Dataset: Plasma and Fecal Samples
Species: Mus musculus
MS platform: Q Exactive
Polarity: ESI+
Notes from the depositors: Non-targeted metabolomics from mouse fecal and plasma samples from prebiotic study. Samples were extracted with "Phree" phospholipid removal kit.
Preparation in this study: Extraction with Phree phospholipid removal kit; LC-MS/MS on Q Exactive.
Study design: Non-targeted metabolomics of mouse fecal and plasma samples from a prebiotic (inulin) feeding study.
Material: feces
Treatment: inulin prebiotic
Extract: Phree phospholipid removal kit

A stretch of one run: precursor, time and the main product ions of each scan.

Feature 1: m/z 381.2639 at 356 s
major: [381.2618]
minor: [81.0706 87.0448 89.1079 95.0862 177.0549 319.1885 345.2065 363.1797 363.3020]

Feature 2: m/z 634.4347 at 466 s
major: [444.3112 462.3218 634.4340]
minor: [426.3004]

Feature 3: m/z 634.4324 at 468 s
major: [444.3112 462.3219 634.4332]
minor: [426.3005]

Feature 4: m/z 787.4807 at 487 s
major: [315.2299 333.2404 413.2666]

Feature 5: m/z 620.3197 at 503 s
major: [230.0426 413.2665 620.3198]
